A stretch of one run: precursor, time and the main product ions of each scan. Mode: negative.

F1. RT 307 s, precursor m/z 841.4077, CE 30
strong (>30%): 841.410

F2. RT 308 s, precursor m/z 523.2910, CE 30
strong (>30%): 161.025

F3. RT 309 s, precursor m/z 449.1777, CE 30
strong (>30%): 144.786

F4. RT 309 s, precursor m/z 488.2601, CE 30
strong (>30%): 132.543

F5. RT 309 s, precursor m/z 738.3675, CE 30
strong (>30%): 293.210 294.216 397.138 415.145 633.620

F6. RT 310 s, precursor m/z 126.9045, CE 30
strong (>30%): 126.905

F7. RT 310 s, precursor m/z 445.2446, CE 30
strong (>30%): 125.095

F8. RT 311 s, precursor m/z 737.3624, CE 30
strong (>30%): 293.213 397.135 415.145
medium (5-30%): 275.203 558.293

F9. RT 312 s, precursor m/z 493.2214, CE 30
strong (>30%): 249.184 293.177 325.203
medium (5-30%): 183.640

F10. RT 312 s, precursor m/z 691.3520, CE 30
strong (>30%): 293.211

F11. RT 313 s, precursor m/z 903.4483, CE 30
strong (>30%): 903.444
medium (5-30%): 261.788

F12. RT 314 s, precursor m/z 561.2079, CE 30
strong (>30%): 161.024 293.177 325.204

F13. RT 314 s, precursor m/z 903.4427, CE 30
strong (>30%): 903.448

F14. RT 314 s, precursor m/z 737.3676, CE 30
strong (>30%): 293.212 397.134 415.149
medium (5-30%): 415.139

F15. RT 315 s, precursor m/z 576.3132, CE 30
strong (>30%): 294.215

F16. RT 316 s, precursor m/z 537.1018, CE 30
strong (>30%): 375.071

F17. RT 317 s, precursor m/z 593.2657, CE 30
strong (>30%): 593.264
medium (5-30%): 121.030 165.057 209.045 225.008

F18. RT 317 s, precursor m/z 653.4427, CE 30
strong (>30%): 653.444

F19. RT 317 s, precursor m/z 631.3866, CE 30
strong (>30%): 631.387
medium (5-30%): 162.920

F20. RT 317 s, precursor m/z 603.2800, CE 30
strong (>30%): 161.023 603.279

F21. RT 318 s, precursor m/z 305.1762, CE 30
strong (>30%): 288.022

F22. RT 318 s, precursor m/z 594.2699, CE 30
strong (>30%): 594.266

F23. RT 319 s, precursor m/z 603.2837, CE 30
strong (>30%): 161.024 603.280

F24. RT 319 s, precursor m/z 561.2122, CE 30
strong (>30%): 161.024 293.175 325.201 493.225
medium (5-30%): 179.037

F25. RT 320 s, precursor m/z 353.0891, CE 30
strong (>30%): 191.058

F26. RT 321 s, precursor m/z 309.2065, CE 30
strong (>30%): 213.009

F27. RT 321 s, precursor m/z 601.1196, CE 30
strong (>30%): 233.068

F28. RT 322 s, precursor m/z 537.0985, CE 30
strong (>30%): 375.070
medium (5-30%): 179.038 201.018 271.351

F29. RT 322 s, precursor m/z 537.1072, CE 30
strong (>30%): 375.070

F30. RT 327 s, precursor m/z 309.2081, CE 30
strong (>30%): 169.120 197.117

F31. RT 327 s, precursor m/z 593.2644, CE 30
strong (>30%): 593.265
medium (5-30%): 225.008

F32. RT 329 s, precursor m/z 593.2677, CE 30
strong (>30%): 593.264

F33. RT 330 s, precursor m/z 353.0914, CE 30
strong (>30%): 191.058

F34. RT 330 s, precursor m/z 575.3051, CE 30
strong (>30%): 293.212

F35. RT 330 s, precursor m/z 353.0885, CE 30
strong (>30%): 191.056

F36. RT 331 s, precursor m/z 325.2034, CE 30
strong (>30%): 275.164

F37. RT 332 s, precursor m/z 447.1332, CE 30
strong (>30%): 161.024 447.134
medium (5-30%): 152.996 179.034 279.236

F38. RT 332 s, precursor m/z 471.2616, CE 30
strong (>30%): 266.928

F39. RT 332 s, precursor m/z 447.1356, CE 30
strong (>30%): 447.135
medium (5-30%): 161.023 285.210

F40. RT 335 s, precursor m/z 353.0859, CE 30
strong (>30%): 191.056

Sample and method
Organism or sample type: Ipomoea batatas
Instrument: Shimadzu LCMS-9030
Run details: extract: 80% methanol; material: leaves; method: reversed-phase C18, negative mode, Shimadzu LCMS-9030 qTOF; strain: Jane; number: 3
Study: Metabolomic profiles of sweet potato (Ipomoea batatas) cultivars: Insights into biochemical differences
